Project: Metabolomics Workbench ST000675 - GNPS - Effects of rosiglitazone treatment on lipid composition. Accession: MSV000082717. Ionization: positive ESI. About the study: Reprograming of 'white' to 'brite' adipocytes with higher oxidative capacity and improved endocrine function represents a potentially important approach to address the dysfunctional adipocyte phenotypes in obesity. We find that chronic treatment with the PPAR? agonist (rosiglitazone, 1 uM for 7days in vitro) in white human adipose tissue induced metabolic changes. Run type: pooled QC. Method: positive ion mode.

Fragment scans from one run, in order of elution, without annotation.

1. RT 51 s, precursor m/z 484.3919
69.048 = 18.1; 88.114 = 100.0; 100.117 = 14.6; 119.083 = 15.1; 389.354 = 13.1; 403.354 = 28.8; 413.343 = 54.4; 431.357 = 62.4; 449.360 = 56.2; 467.367 = 30.0

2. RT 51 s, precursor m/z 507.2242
321.031 = 16.5; 331.123 = 4.2; 331.138 = 4.2; 339.249 = 12.7; 387.199 = 7.5; 395.100 = 85.2; 451.142 = 16.3; 451.161 = 100.0; 462.225 = 14.8

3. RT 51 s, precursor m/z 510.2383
175.020 = 5.0; 231.085 = 4.8; 331.130 = 25.7; 377.093 = 12.7; 387.193 = 15.7; 395.103 = 25.6; 433.153 = 16.8; 451.168 = 98.1; 493.210 = 100.0; 510.236 = 21.1

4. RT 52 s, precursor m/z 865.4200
415.197 = 23.1; 437.197 = 47.5; 449.164 = 20.1; 451.149 = 33.2; 451.175 = 9.0; 451.211 = 100.0; 453.170 = 66.0; 461.279 = 9.1; 523.249 = 6.5

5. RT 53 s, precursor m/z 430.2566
88.113 = 52.4; 115.078 = 9.5; 133.065 = 96.6; 251.129 = 57.6; 263.128 = 13.9; 279.125 = 31.0; 385.196 = 22.4; 413.197 = 32.2; 413.219 = 16.1; 430.258 = 100.0

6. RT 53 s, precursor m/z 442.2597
100.111 = 4.8; 119.085 = 17.5; 133.066 = 3.1; 135.079 = 3.2; 217.119 = 3.5; 263.128 = 11.8; 397.179 = 5.9; 397.201 = 27.7; 407.261 = 2.8; 442.260 = 100.0

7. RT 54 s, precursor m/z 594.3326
88.113 = 11.9; 281.150 = 0.6; 538.264 = 14.7; 577.128 = 3.6; 577.255 = 0.8; 577.283 = 1.5; 594.333 = 100.0

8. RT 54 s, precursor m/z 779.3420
365.139 = 68.1; 381.105 = 3.7; 437.197 = 100.0; 779.336 = 20.3

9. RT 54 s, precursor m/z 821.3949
407.136 = 5.0; 407.183 = 92.6; 419.185 = 4.5; 437.195 = 100.0; 438.202 = 2.5; 453.168 = 37.3; 479.235 = 4.5; 761.249 = 2.0; 821.393 = 45.4

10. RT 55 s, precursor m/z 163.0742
51.026 = 6.2; 77.037 = 3.7; 77.044 = 29.1; 103.959 = 2.2; 105.037 = 71.3; 135.080 = 7.6; 163.077 = 100.0

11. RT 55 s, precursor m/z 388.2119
159.115 = 1.0; 163.078 = 13.0; 175.019 = 11.6; 315.136 = 21.5; 332.135 = 4.4; 343.161 = 3.0; 371.194 = 47.5; 388.214 = 100.0

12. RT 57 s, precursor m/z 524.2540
175.016 = 2.2; 331.130 = 14.4; 339.046 = 2.9; 377.093 = 7.1; 387.195 = 7.9; 395.102 = 31.7; 433.155 = 7.9; 451.166 = 100.0; 507.229 = 9.7; 524.256 = 18.8

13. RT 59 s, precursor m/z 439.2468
119.084 = 100.0; 261.108 = 70.1; 305.135 = 20.6; 316.947 = 15.8; 439.244 = 72.3

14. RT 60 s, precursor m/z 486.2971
88.114 = 16.7; 120.089 = 7.6; 343.227 = 9.6; 415.337 = 10.5; 415.375 = 11.7; 450.360 = 7.3; 451.371 = 43.9; 469.246 = 11.2; 469.388 = 7.5; 486.296 = 100.0

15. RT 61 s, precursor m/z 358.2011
91.055 = 6.4; 149.024 = 16.0; 152.063 = 4.0; 165.068 = 4.5; 205.087 = 7.8; 256.948 = 2.8; 256.964 = 8.6; 313.147 = 31.5; 341.095 = 50.9; 358.202 = 100.0

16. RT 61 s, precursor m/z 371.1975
59.063 = 95.0; 157.098 = 2.1; 175.017 = 5.3; 259.089 = 3.8; 289.161 = 2.9; 315.136 = 11.7; 371.199 = 100.0

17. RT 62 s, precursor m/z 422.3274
85.031 = 4.6; 135.117 = 3.7; 147.122 = 6.8; 286.968 = 4.0; 293.033 = 19.1; 327.044 = 4.3; 349.096 = 69.9; 405.163 = 54.4; 405.195 = 4.8; 422.331 = 100.0

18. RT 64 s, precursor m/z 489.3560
59.065 = 20.1; 74.095 = 22.5; 119.089 = 14.3; 120.088 = 21.5; 187.109 = 26.8; 281.131 = 32.9; 416.209 = 46.7; 416.221 = 100.0; 471.342 = 56.8

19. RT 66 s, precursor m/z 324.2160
149.022 = 78.1; 205.088 = 10.9; 205.100 = 8.2; 271.210 = 4.7; 279.093 = 19.1; 279.153 = 12.2; 279.165 = 32.7; 289.200 = 12.9; 307.227 = 13.3; 324.214 = 100.0

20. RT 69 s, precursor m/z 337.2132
59.063 = 61.0; 133.062 = 11.2; 133.071 = 5.6; 159.118 = 4.9; 214.954 = 9.9; 216.947 = 19.6; 256.964 = 6.2; 277.106 = 5.6; 279.094 = 32.3; 337.211 = 100.0

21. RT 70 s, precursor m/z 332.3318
91.055 = 15.6; 105.036 = 8.8; 119.088 = 5.8; 135.068 = 9.3; 149.059 = 36.5; 151.031 = 3.9; 207.029 = 10.8; 240.270 = 21.2; 315.239 = 7.6; 332.330 = 100.0

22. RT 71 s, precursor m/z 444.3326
101.095 = 5.6; 199.071 = 13.4; 243.099 = 3.9; 299.161 = 20.1; 315.183 = 8.8; 399.252 = 100.0; 427.231 = 5.1; 427.296 = 8.4; 444.337 = 13.8

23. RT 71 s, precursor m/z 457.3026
59.063 = 13.6; 156.132 = 2.9; 399.248 = 1.5; 457.302 = 100.0

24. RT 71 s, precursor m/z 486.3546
88.113 = 52.2; 100.119 = 1.9; 399.261 = 15.5; 433.374 = 12.1; 486.351 = 100.0

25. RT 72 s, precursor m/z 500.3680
102.129 = 71.0; 102.138 = 9.0; 119.087 = 34.2; 164.008 = 34.3; 441.254 = 47.0; 483.361 = 39.3; 483.381 = 19.7; 500.365 = 100.0

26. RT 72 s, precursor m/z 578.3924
184.073 = 15.3; 502.330 = 4.8; 520.341 = 100.0; 578.395 = 12.1

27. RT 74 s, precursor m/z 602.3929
104.107 = 3.0; 184.074 = 14.1; 526.327 = 8.0; 542.312 = 2.2; 544.339 = 100.0; 602.389 = 14.0

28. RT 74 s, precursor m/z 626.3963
104.107 = 3.2; 184.073 = 10.9; 461.205 = 6.6; 503.185 = 3.3; 550.321 = 6.7; 566.278 = 3.4; 568.337 = 100.0; 626.395 = 9.2

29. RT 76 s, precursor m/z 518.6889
125.000 = 42.3; 184.073 = 100.0; 184.082 = 40.5; 415.201 = 48.7; 455.187 = 76.5; 459.244 = 68.3; 483.350 = 78.8; 500.304 = 80.2; 500.372 = 71.3; 500.402 = 40.1

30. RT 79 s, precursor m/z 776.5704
133.087 = 3.7; 221.143 = 2.1; 520.348 = 4.0; 542.315 = 5.0; 543.323 = 2.4; 591.366 = 13.2; 613.178 = 15.7; 616.188 = 2.7; 716.281 = 21.9; 776.575 = 100.0

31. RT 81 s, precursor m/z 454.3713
133.083 = 7.0; 141.092 = 18.2; 149.022 = 17.3; 223.169 = 5.1; 251.192 = 5.5; 283.170 = 28.6; 401.301 = 19.0; 419.295 = 15.9; 437.351 = 50.9; 454.374 = 100.0

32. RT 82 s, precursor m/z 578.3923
104.108 = 2.5; 184.073 = 12.1; 451.165 = 4.6; 502.331 = 6.8; 520.341 = 100.0; 561.274 = 3.5; 578.394 = 10.9

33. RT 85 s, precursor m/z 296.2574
148.001 = 2.8; 149.027 = 100.0; 166.008 = 45.0; 184.019 = 30.0; 184.031 = 9.5; 212.137 = 3.4; 240.078 = 10.8

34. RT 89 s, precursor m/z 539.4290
161.124 = 31.0; 343.273 = 11.3; 379.284 = 5.9; 391.354 = 57.3; 503.383 = 13.7; 503.399 = 41.1; 504.408 = 6.8; 521.431 = 100.0; 522.424 = 13.9; 539.423 = 77.9

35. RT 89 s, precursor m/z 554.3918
104.108 = 2.5; 184.072 = 18.8; 478.329 = 8.4; 496.340 = 100.0; 554.395 = 12.1

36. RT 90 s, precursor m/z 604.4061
184.073 = 10.7; 528.348 = 6.8; 546.358 = 100.0; 604.411 = 16.8

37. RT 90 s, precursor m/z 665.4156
184.081 = 19.8; 496.331 = 15.6; 526.309 = 18.7; 605.242 = 4.3; 665.408 = 100.0

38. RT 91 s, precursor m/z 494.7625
184.072 = 100.0; 184.079 = 51.9; 379.116 = 37.2

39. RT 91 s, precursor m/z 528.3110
104.110 = 4.7; 161.127 = 5.8; 387.285 = 4.5; 387.297 = 13.5; 459.235 = 14.7; 528.309 = 100.0

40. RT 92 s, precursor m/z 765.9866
104.106 = 3.1; 459.248 = 25.3; 518.321 = 100.0; 765.992 = 19.5

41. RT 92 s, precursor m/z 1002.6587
104.106 = 1.7; 496.338 = 12.3; 510.361 = 2.1; 518.324 = 11.0; 534.294 = 4.1; 754.998 = 1.7; 991.679 = 37.4; 992.649 = 3.9; 992.689 = 3.4; 1002.660 = 100.0

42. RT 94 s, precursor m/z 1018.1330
104.110 = 1.3; 184.073 = 9.3; 478.329 = 3.1; 496.341 = 17.5; 522.358 = 12.9; 770.463 = 1.3; 941.501 = 1.9; 955.501 = 1.4; 1014.411 = 1.4; 1018.136 = 100.0

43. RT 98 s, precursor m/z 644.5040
133.085 = 3.4; 265.165 = 2.4; 437.207 = 25.0; 459.278 = 15.4; 518.323 = 2.9; 540.304 = 13.9; 584.315 = 5.2; 627.458 = 2.8; 627.484 = 2.1; 644.494 = 100.0

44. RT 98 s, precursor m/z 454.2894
57.074 = 1.7; 62.066 = 1.9; 155.006 = 2.2; 239.236 = 2.1; 282.279 = 7.6; 313.273 = 84.6; 393.233 = 5.3; 393.249 = 3.8; 436.285 = 26.5; 454.292 = 100.0

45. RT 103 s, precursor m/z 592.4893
277.218 = 19.4; 279.234 = 54.5; 413.199 = 6.5; 463.384 = 10.4; 532.340 = 12.7; 556.450 = 6.8; 557.462 = 100.0; 574.463 = 7.5; 575.473 = 9.1; 592.486 = 33.2

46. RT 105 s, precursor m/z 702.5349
89.061 = 1.6; 133.085 = 3.5; 177.111 = 2.3; 485.277 = 1.3; 503.304 = 16.9; 539.206 = 6.7; 544.336 = 1.4; 582.274 = 1.3; 642.307 = 23.4; 702.536 = 100.0

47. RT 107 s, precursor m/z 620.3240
184.073 = 5.0; 321.211 = 2.6; 445.201 = 4.8; 457.205 = 4.7; 501.238 = 2.1; 504.261 = 3.3; 504.285 = 2.9; 560.187 = 2.3; 560.309 = 12.8; 620.326 = 100.0

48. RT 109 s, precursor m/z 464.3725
205.157 = 35.1; 223.169 = 100.0; 341.028 = 19.8; 360.181 = 26.2; 401.339 = 21.5; 411.319 = 21.8; 429.343 = 31.8; 431.085 = 15.9; 447.336 = 24.9; 447.357 = 62.2

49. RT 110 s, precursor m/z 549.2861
59.064 = 10.8; 104.111 = 2.8; 119.085 = 1.4; 184.074 = 10.6; 185.075 = 1.6; 489.248 = 1.0; 490.246 = 4.3; 531.366 = 5.6; 532.287 = 1.6; 549.291 = 100.0

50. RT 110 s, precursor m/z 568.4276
104.107 = 2.2; 184.074 = 16.2; 492.345 = 6.7; 510.357 = 100.0

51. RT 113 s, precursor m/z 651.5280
59.065 = 9.3; 184.072 = 8.1; 219.179 = 9.8; 325.219 = 3.3; 433.165 = 5.1; 591.336 = 4.5; 595.241 = 7.0; 595.262 = 8.0; 595.274 = 6.0; 651.535 = 100.0

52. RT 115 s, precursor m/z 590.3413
100.114 = 6.2; 229.003 = 21.4; 379.100 = 9.0; 435.170 = 86.1; 473.266 = 23.3; 491.233 = 13.0; 493.413 = 3.4; 510.437 = 5.2; 532.339 = 36.9; 590.335 = 100.0

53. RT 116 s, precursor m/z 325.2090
148.534 = 18.4; 274.657 = 100.0

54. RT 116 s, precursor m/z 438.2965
266.284 = 31.3; 278.143 = 1.2; 284.297 = 18.7; 319.195 = 34.8; 320.196 = 1.3; 364.265 = 7.7; 378.232 = 1.4; 420.283 = 16.2; 438.299 = 100.0

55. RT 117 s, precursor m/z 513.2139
104.107 = 4.9; 184.075 = 12.7; 185.076 = 14.3; 186.083 = 10.9; 427.146 = 3.3; 457.155 = 100.0; 495.343 = 14.3; 513.220 = 45.5

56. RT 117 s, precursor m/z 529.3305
104.108 = 10.9; 162.946 = 4.7; 433.205 = 4.3; 445.205 = 4.4; 492.284 = 3.5; 492.338 = 3.5; 492.358 = 12.7; 499.803 = 8.2; 527.639 = 4.8; 529.331 = 100.0

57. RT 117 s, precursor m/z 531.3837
119.086 = 12.3; 133.064 = 2.9; 263.125 = 2.3; 307.115 = 1.1; 397.198 = 3.0; 411.186 = 2.1; 471.282 = 3.8; 472.286 = 12.0; 473.277 = 1.2; 531.385 = 100.0

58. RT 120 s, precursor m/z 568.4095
104.107 = 2.4; 184.073 = 12.7; 492.348 = 6.9; 510.357 = 100.0; 568.411 = 10.8

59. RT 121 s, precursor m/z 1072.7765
473.264 = 14.1; 531.336 = 2.6; 532.340 = 100.0; 534.341 = 3.8; 1055.694 = 3.7; 1072.788 = 58.2

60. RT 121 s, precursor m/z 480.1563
149.048 = 19.2; 207.031 = 57.3; 223.064 = 75.1; 266.996 = 19.9; 281.051 = 100.0; 297.082 = 53.0; 355.072 = 45.6; 371.101 = 35.7; 445.114 = 19.9; 463.139 = 20.7
